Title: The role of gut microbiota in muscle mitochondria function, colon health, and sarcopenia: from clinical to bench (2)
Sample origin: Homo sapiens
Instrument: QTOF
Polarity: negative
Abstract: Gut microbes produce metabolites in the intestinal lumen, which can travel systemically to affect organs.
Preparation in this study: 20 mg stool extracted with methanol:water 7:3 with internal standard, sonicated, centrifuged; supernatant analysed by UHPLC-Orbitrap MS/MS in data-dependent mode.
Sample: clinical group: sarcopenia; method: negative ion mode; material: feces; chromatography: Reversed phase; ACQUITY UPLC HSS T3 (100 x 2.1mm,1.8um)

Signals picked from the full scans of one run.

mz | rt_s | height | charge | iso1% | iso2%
411.106 | 190 | 9.0e2 | - | - | -
375.130 | 190 | 8.1e2 | - | - | -
311.076 | 190 | 6.2e2 | - | - | -
413.103 | 190 | 4.3e2 | - | - | -
438.126 | 191 | 9.0e2 | - | - | -
323.098 | 191 | 6.9e2 | - | - | -
983.989 | 191 | 2.7e2 | - | - | -
283.081 | 191 | 6.8e2 | - | - | -
217.108 | 191 | 5.0e2 | - | - | -
592.150 | 191 | 4.6e2 | - | - | -
261.134 | 191 | 3.5e2 | - | - | -
345.155 | 191 | 3.1e2 | - | - | -
307.075 | 192 | 9.9e2 | - | - | -
311.116 | 192 | 5.6e2 | - | - | -
220.062 | 192 | 5.3e2 | - | - | -
381.118 | 192 | 5.1e2 | - | - | -
287.104 | 193 | 1.3e3 | - | - | -
172.098 | 193 | 8.6e2 | - | - | -
367.096 | 193 | 5.2e2 | - | - | -
196.061 | 193 | 1.2e3 | - | - | -
331.118 | 193 | 7.9e2 | - | - | -
394.114 | 193 | 7.7e2 | - | - | -
152.072 | 193 | 6.1e2 | - | - | -
259.118 | 193 | 3.5e2 | - | - | -
384.934 | 193 | 3.4e2 | - | - | -
439.123 | 194 | 1.1e3 | - | - | -
347.122 | 194 | 4.6e2 | - | - | -
315.087 | 194 | 8.8e2 | - | - | -
313.071 | 194 | 5.7e2 | - | - | -
403.081 | 194 | 5.6e2 | - | - | -
405.119 | 194 | 2.9e2 | - | - | -
231.069 | 195 | 1.2e3 | - | - | -
437.109 | 195 | 2.8e2 | - | - | -
446.011 | 195 | 1.1e3 | - | - | -
448.008 | 195 | 9.9e2 | - | - | -
359.076 | 195 | 6.5e2 | - | - | -
411.075 | 195 | 5.5e2 | - | - | -
410.035 | 195 | 3.7e2 | - | - | -
307.122 | 195 | 3.7e2 | - | - | -
363.117 | 195 | 3.6e2 | - | - | -
327.051 | 196 | 1.5e3 | - | - | -
177.055 | 196 | 8.5e2 | - | - | -
413.090 | 196 | 4.8e2 | - | - | -
357.061 | 196 | 4.5e2 | - | - | -
225.113 | 196 | 1.4e3 | - | - | -
147.045 | 196 | 1.1e3 | - | - | -
241.107 | 196 | 3.5e2 | - | - | -
369.028 | 197 | 3.9e2 | - | - | -
377.124 | 197 | 3.1e2 | - | - | -
243.081 | 197 | 8.3e2 | - | - | -
319.082 | 197 | 6.9e2 | - | - | -
203.093 | 197 | 5.4e2 | - | - | -
135.046 | 198 | 6.9e2 | - | - | -
243.123 | 198 | 2.9e2 | - | - | -
217.108 | 199 | 1.3e3 | - | - | -
325.093 | 199 | 7.3e2 | - | - | -
309.100 | 199 | 3.1e2 | - | - | -
238.072 | 199 | 1.0e3 | - | - | -
335.113 | 199 | 7.4e2 | - | - | -
108.046 | 200 | 4.6e2 | - | - | -
297.097 | 200 | 1.2e3 | - | - | -
209.949 | 200 | 3.6e2 | - | - | -
119.037 | 200 | 3.3e2 | - | - | -
455.101 | 201 | 4.7e2 | - | - | -
251.103 | 201 | 3.8e2 | - | - | -
227.129 | 201 | 3.6e2 | - | - | -
192.958 | 201 | 3.0e2 | - | - | -
385.917 | 201 | 1.2e3 | - | - | -
387.915 | 201 | 1.1e3 | - | - | -
115.077 | 201 | 1.0e3 | - | - | -
349.941 | 201 | 9.2e2 | - | - | -
93.035 | 201 | 6.2e2 | - | - | -
351.938 | 201 | 5.4e2 | - | - | -
295.085 | 202 | 5.0e2 | - | - | -
139.040 | 202 | 4.2e2 | - | - | -
245.013 | 202 | 1.1e3 | - | - | -
353.116 | 202 | 6.1e2 | - | - | -
380.134 | 202 | 6.1e2 | - | - | -
277.072 | 202 | 5.0e2 | - | - | -
121.029 | 202 | 4.7e2 | - | - | -
317.139 | 203 | 1.3e3 | - | - | -
665.280 | 203 | 4.4e2 | - | - | -
475.104 | 203 | 4.3e2 | - | - | -
385.900 | 203 | 9.8e2 | - | - | -
161.062 | 203 | 6.5e2 | - | - | -
277.129 | 203 | 3.8e2 | - | - | -
137.061 | 203 | 3.5e2 | - | - | -
383.902 | 204 | 1.0e3 | - | - | -
335.126 | 204 | 1.2e3 | - | - | -
239.095 | 204 | 1.2e3 | - | - | -
88.041 | 204 | 9.0e2 | - | - | -
205.061 | 204 | 8.1e2 | - | - | -
221.046 | 204 | 4.1e2 | - | - | -
343.083 | 204 | 4.0e2 | - | - | -
201.113 | 205 | 1.3e3 | - | - | -
395.007 | 205 | 6.7e2 | - | - | -
397.003 | 205 | 6.7e2 | - | - | -
457.025 | 205 | 5.3e2 | - | - | -
91.040 | 205 | 1.4e3 | - | - | -
59.015 | 205 | 6.2e2 | - | - | -
355.046 | 205 | 4.6e2 | - | - | -
455.026 | 205 | 4.0e2 | - | - | -
117.020 | 205 | 3.0e2 | - | - | -
405.119 | 206 | 4.3e2 | - | - | -
297.097 | 206 | 4.1e2 | - | - | -
131.071 | 206 | 3.4e2 | - | - | -
173.082 | 206 | 2.8e2 | - | - | -
229.108 | 206 | 4.4e2 | - | - | -
305.113 | 206 | 3.7e2 | - | - | -
367.100 | 207 | 5.9e2 | - | - | -
983.990 | 207 | 3.2e2 | - | - | -
331.082 | 207 | 1.6e3 | - | - | -
394.113 | 207 | 1.1e3 | - | - | -
430.097 | 207 | 3.0e2 | - | - | -
209.085 | 208 | 7.9e2 | - | - | -
391.112 | 208 | 4.0e2 | - | - | -
192.958 | 208 | 3.6e2 | - | - | -
345.100 | 208 | 4.9e2 | - | - | -
245.102 | 208 | 3.4e2 | - | - | -
170.885 | 208 | 3.4e2 | - | - | -
349.129 | 208 | 3.2e2 | - | - | -
299.113 | 209 | 7.9e2 | - | - | -
363.117 | 209 | 6.9e2 | - | - | -
199.097 | 209 | 4.2e2 | - | - | -
225.077 | 209 | 1.4e3 | - | - | -
367.101 | 209 | 4.3e2 | - | - | -
241.108 | 210 | 2.9e2 | - | - | -
288.088 | 210 | 6.4e2 | - | - | -
373.177 | 210 | 6.2e2 | - | - | -
642.209 | 210 | 5.3e2 | - | - | -
203.129 | 210 | 5.0e2 | - | - | -
217.107 | 210 | 4.7e2 | - | - | -
323.114 | 210 | 3.4e2 | - | - | -
289.038 | 211 | 6.9e2 | - | - | -
369.117 | 211 | 6.1e2 | - | - | -
355.186 | 211 | 4.2e2 | - | - | -
144.045 | 212 | 1.1e3 | - | - | -
367.988 | 212 | 1.1e3 | - | - | -
405.962 | 212 | 8.5e2 | - | - | -
369.985 | 212 | 7.6e2 | - | - | -
225.113 | 212 | 6.9e2 | - | - | -
131.037 | 212 | 6.4e2 | - | - | -
350.891 | 212 | 6.2e2 | - | - | -
349.091 | 212 | 3.7e2 | - | - | -
403.965 | 212 | 8.1e2 | - | - | -
99.082 | 212 | 5.5e2 | - | - | -
415.103 | 212 | 3.8e2 | - | - | -
393.892 | 212 | 2.7e2 | - | - | -
383.135 | 213 | 7.4e2 | - | - | -
171.066 | 213 | 5.3e2 | - | - | -
239.094 | 213 | 4.2e2 | - | - | -
171.103 | 213 | 3.6e2 | - | - | -
128.051 | 213 | 3.2e2 | - | - | -
445.187 | 213 | 2.8e2 | - | - | -
209.046 | 213 | 1.4e3 | - | - | -
127.077 | 213 | 5.9e2 | - | - | -
363.109 | 213 | 4.4e2 | - | - | -
215.092 | 214 | 1.5e3 | - | - | -
227.128 | 214 | 1.1e3 | - | - | -
229.108 | 214 | 7.8e2 | - | - | -
237.079 | 214 | 3.4e2 | - | - | -
206.082 | 214 | 1.1e3 | - | - | -
369.166 | 214 | 9.8e2 | - | - | -
245.048 | 214 | 3.6e2 | - | - | -
325.138 | 214 | 3.1e2 | - | - | -
201.802 | 214 | 2.9e2 | - | - | -
141.056 | 215 | 4.6e2 | - | - | -
285.928 | 215 | 9.2e2 | - | - | -
247.155 | 215 | 7.2e2 | - | - | -
321.904 | 215 | 6.1e2 | - | - | -
208.062 | 215 | 5.9e2 | - | - | -
283.931 | 215 | 5.0e2 | - | - | -
319.908 | 215 | 4.2e2 | - | - | -
287.925 | 215 | 4.1e2 | - | - | -
119.053 | 216 | 1.3e3 | - | - | -
446.011 | 216 | 3.8e2 | - | - | -
194.928 | 216 | 6.8e2 | - | - | -
981.015 | 216 | 3.8e2 | - | - | -
384.934 | 216 | 3.7e2 | - | - | -
319.130 | 217 | 4.7e2 | - | - | -
222.829 | 217 | 2.9e2 | - | - | -
392.099 | 217 | 4.4e2 | - | - | -
378.917 | 217 | 3.6e2 | - | - | -
353.118 | 217 | 3.3e2 | - | - | -
361.140 | 218 | 1.2e3 | - | - | -
121.029 | 218 | 1.1e3 | - | - | -
459.128 | 218 | 7.4e2 | - | - | -
317.139 | 218 | 5.7e2 | - | - | -
329.102 | 218 | 5.5e2 | - | - | -
389.124 | 218 | 3.0e2 | - | - | -
223.064 | 218 | 6.6e2 | - | - | -
223.840 | 218 | 4.6e2 | - | - | -
127.871 | 218 | 4.6e2 | - | - | -
302.114 | 218 | 4.0e2 | - | - | -
345.100 | 218 | 3.5e2 | - | - | -
380.134 | 218 | 3.5e2 | - | - | -
89.007 | 218 | 3.2e2 | - | - | -
363.110 | 218 | 3.1e2 | - | - | -
247.118 | 219 | 7.9e2 | - | - | -
323.160 | 219 | 1.3e3 | - | - | -
261.161 | 219 | 6.2e2 | - | - | -
386.156 | 219 | 5.3e2 | - | - | -
350.088 | 219 | 4.9e2 | - | - | -
192.958 | 219 | 4.3e2 | - | - | -
253.073 | 219 | 3.7e2 | - | - | -
511.145 | 219 | 2.7e2 | - | - | -
265.119 | 220 | 9.5e2 | - | - | -
165.056 | 220 | 9.2e2 | - | - | -
305.104 | 220 | 8.5e2 | - | - | -
305.159 | 220 | 5.1e2 | - | - | -
321.145 | 220 | 1.6e3 | - | - | -
136.077 | 220 | 6.3e2 | - | - | -
357.122 | 220 | 6.0e2 | - | - | -
259.145 | 220 | 5.5e2 | - | - | -
343.083 | 220 | 4.7e2 | - | - | -
384.139 | 221 | 5.3e2 | - | - | -
389.968 | 221 | 2.8e2 | - | - | -
347.113 | 221 | 8.6e2 | - | - | -
331.119 | 221 | 7.2e2 | - | - | -
394.114 | 221 | 5.7e2 | - | - | -
377.133 | 222 | 4.5e2 | - | - | -
329.160 | 222 | 4.0e2 | - | - | -
181.087 | 222 | 1.6e3 | - | - | -
365.972 | 222 | 1.2e3 | - | - | -
403.946 | 222 | 9.9e2 | - | - | -
401.949 | 222 | 9.2e2 | - | - | -
367.969 | 222 | 6.7e2 | - | - | -
263.091 | 222 | 5.3e2 | - | - | -
208.062 | 222 | 3.6e2 | - | - | -
319.175 | 222 | 3.1e2 | - | - | -
417.119 | 223 | 9.0e2 | - | - | -
129.092 | 223 | 5.3e2 | - | - | -
290.070 | 223 | 4.2e2 | - | - | -
426.186 | 223 | 7.3e2 | - | - | -
159.066 | 223 | 6.1e2 | - | - | -
117.020 | 223 | 4.0e2 | - | - | -
259.118 | 223 | 3.8e2 | - | - | -
310.104 | 224 | 4.4e2 | - | - | -
225.927 | 224 | 5.0e2 | - | - | -
119.037 | 224 | 4.0e2 | - | - | -
311.114 | 225 | 5.4e2 | - | - | -
373.091 | 225 | 3.6e2 | - | - | -
261.134 | 225 | 1.2e3 | - | - | -
297.947 | 226 | 8.4e2 | - | - | -
164.036 | 226 | 6.9e2 | - | - | -
327.087 | 226 | 6.7e2 | - | - | -
195.064 | 226 | 6.4e2 | - | - | -
206.082 | 226 | 6.1e2 | - | - | -
317.159 | 226 | 5.7e2 | - | - | -
229.108 | 226 | 4.6e2 | - | - | -
299.943 | 226 | 4.3e2 | - | - | -
219.124 | 226 | 3.7e2 | - | - | -
158.847 | 226 | 2.9e2 | - | - | -
237.079 | 226 | 2.9e2 | - | - | -
311.149 | 226 | 1.1e3 | - | - | -
120.046 | 226 | 8.0e2 | - | - | -
335.919 | 226 | 7.2e2 | - | - | -
333.922 | 226 | 6.8e2 | - | - | -
353.169 | 226 | 4.4e2 | - | - | -
365.170 | 226 | 3.7e2 | - | - | -
384.934 | 226 | 2.8e2 | - | - | -
255.822 | 227 | 1.6e3 | - | - | -
295.121 | 227 | 1.3e3 | - | - | -
197.903 | 227 | 3.0e2 | - | - | -
983.991 | 227 | 2.9e2 | - | - | -
209.949 | 227 | 5.1e2 | - | - | -
137.025 | 227 | 2.9e2 | - | - | -
981.018 | 227 | 2.9e2 | - | - | -
257.819 | 228 | 1.4e3 | - | - | -
244.064 | 228 | 7.7e2 | - | - | -
165.056 | 228 | 4.9e2 | - | - | -
170.884 | 228 | 2.9e2 | - | - | -
273.113 | 228 | 6.8e2 | - | - | -
311.020 | 228 | 4.3e2 | - | - | -
413.054 | 229 | 7.0e2 | - | - | -
225.113 | 229 | 6.8e2 | - | - | -
259.816 | 229 | 5.1e2 | - | - | -
259.098 | 229 | 4.3e2 | - | - | -
222.952 | 229 | 4.0e2 | - | - | -
201.803 | 229 | 3.8e2 | - | - | -
955.968 | 229 | 2.9e2 | - | - | -
505.209 | 229 | 4.3e2 | - | - | -
393.892 | 229 | 3.1e2 | - | - | -
224.827 | 229 | 2.8e2 | - | - | -
347.170 | 230 | 5.5e2 | - | - | -
117.020 | 230 | 2.7e2 | - | - | -
275.149 | 230 | 1.1e3 | - | - | -
424.218 | 231 | 5.2e2 | - | - | -
377.218 | 231 | 4.3e2 | - | - | -
237.080 | 231 | 3.4e2 | - | - | -
347.075 | 231 | 3.2e2 | - | - | -
464.003 | 231 | 1.3e3 | - | - | -
462.006 | 231 | 1.1e3 | - | - | -
297.970 | 231 | 5.9e2 | - | - | -
203.129 | 231 | 5.8e2 | - | - | -
307.051 | 231 | 5.0e2 | - | - | -
344.997 | 231 | 4.5e2 | - | - | -
429.157 | 231 | 4.1e2 | - | - | -
349.093 | 231 | 3.8e2 | - | - | -
466.001 | 231 | 3.7e2 | - | - | -
390.053 | 232 | 8.6e2 | - | - | -
399.132 | 232 | 8.4e2 | - | - | -
386.142 | 232 | 8.2e2 | - | - | -
107.051 | 232 | 7.3e2 | - | - | -
421.114 | 232 | 4.5e2 | - | - | -
359.119 | 232 | 4.4e2 | - | - | -
323.147 | 232 | 3.9e2 | - | - | -
430.025 | 232 | 3.5e2 | - | - | -
533.232 | 232 | 3.4e2 | - | - | -
303.143 | 232 | 3.2e2 | - | - | -
303.088 | 232 | 3.1e2 | - | - | -
635.271 | 232 | 3.0e2 | - | - | -
417.155 | 232 | 1.5e3 | 1 | 28 | -
294.058 | 232 | 1.3e3 | - | - | -
329.030 | 232 | 1.0e3 | - | - | -
247.056 | 232 | 9.8e2 | - | - | -
310.024 | 232 | 8.1e2 | - | - | -
351.987 | 232 | 7.8e2 | - | - | -
457.119 | 232 | 7.4e2 | 1 | 39 | -
231.123 | 232 | 7.1e2 | - | - | -
472.082 | 232 | 6.7e2 | - | - | -
415.156 | 232 | 5.7e2 | - | - | -
298.977 | 232 | 5.4e2 | - | - | -
345.100 | 232 | 5.3e2 | - | - | -
264.008 | 232 | 5.1e2 | - | - | -
361.094 | 232 | 4.3e2 | - | - | -
179.072 | 232 | 3.8e2 | - | - | -
667.205 | 232 | 3.6e2 | - | - | -
248.092 | 233 | 1.3e3 | - | - | -
223.061 | 233 | 9.1e2 | - | - | -
151.040 | 233 | 5.5e2 | - | - | -
423.128 | 233 | 5.1e2 | - | - | -
135.045 | 233 | 5.0e2 | - | - | -
147.081 | 233 | 4.6e2 | - | - | -
375.143 | 233 | 4.5e2 | - | - | -
241.050 | 233 | 4.0e2 | - | - | -
219.124 | 233 | 3.8e2 | - | - | -
267.040 | 233 | 8.3e2 | - | - | -
299.149 | 233 | 6.1e2 | - | - | -
367.928 | 233 | 4.6e2 | - | - | -
413.927 | 233 | 3.3e2 | - | - | -
285.040 | 234 | 7.5e2 | - | - | -
217.107 | 234 | 6.2e2 | - | - | -
255.124 | 234 | 6.1e2 | - | - | -
411.920 | 234 | 4.8e2 | - | - | -
352.067 | 234 | 4.6e2 | - | - | -
233.093 | 234 | 1.3e3 | - | - | -
305.150 | 234 | 7.3e2 | - | - | -
331.138 | 234 | 6.8e2 | - | - | -
315.087 | 234 | 6.1e2 | - | - | -
199.098 | 234 | 4.3e2 | - | - | -
414.151 | 234 | 3.2e2 | - | - | -
195.102 | 235 | 8.2e2 | - | - | -
348.165 | 235 | 7.4e2 | - | - | -
249.978 | 235 | 4.4e2 | - | - | -
243.067 | 235 | 2.9e2 | - | - | -
313.071 | 235 | 9.4e2 | - | - | -
193.014 | 235 | 6.6e2 | - | - | -
321.145 | 235 | 5.1e2 | - | - | -
343.082 | 236 | 1.4e3 | - | - | -
406.076 | 236 | 5.1e2 | - | - | -
465.150 | 236 | 1.5e3 | 1 | 30 | -
438.131 | 236 | 8.1e2 | - | - | -
121.066 | 236 | 7.6e2 | - | - | -
500.122 | 236 | 5.1e2 | - | - | -
447.140 | 236 | 4.3e2 | - | - | -
405.119 | 236 | 3.7e2 | - | - | -
187.007 | 237 | 1.6e3 | - | - | -
287.149 | 237 | 8.8e2 | - | - | -
275.092 | 237 | 7.5e2 | - | - | -
309.135 | 237 | 5.7e2 | - | - | -
225.927 | 237 | 4.8e2 | - | - | -
440.130 | 237 | 3.1e2 | - | - | -
278.103 | 237 | 3.1e2 | - | - | -
157.087 | 237 | 7.4e2 | - | - | -
351.152 | 237 | 4.7e2 | - | - | -
393.893 | 237 | 3.2e2 | - | - | -
192.959 | 237 | 3.2e2 | - | - | -
981.015 | 237 | 2.9e2 | - | - | -
255.821 | 238 | 1.4e3 | - | - | -
415.200 | 238 | 1.2e3 | - | - | -
478.196 | 238 | 5.3e2 | - | - | -
363.238 | 238 | 3.9e2 | - | - | -
373.151 | 238 | 3.5e2 | - | - | -
740.327 | 238 | 6.4e2 | - | - | -
259.118 | 238 | 5.8e2 | - | - | -
400.171 | 238 | 4.5e2 | - | - | -
168.887 | 238 | 4.0e2 | - | - | -
451.177 | 238 | 2.9e2 | - | - | -
257.819 | 239 | 1.5e3 | - | - | -
728.304 | 239 | 6.5e2 | - | - | -
259.816 | 239 | 6.2e2 | - | - | -
201.113 | 239 | 4.1e2 | - | - | -
289.129 | 239 | 4.0e2 | - | - | -
315.143 | 239 | 3.1e2 | - | - | -
117.020 | 239 | 3.1e2 | - | - | -
287.092 | 239 | 1.4e3 | - | - | -
361.133 | 239 | 6.4e2 | - | - | -
323.069 | 239 | 5.4e2 | - | - | -
307.086 | 239 | 4.5e2 | - | - | -
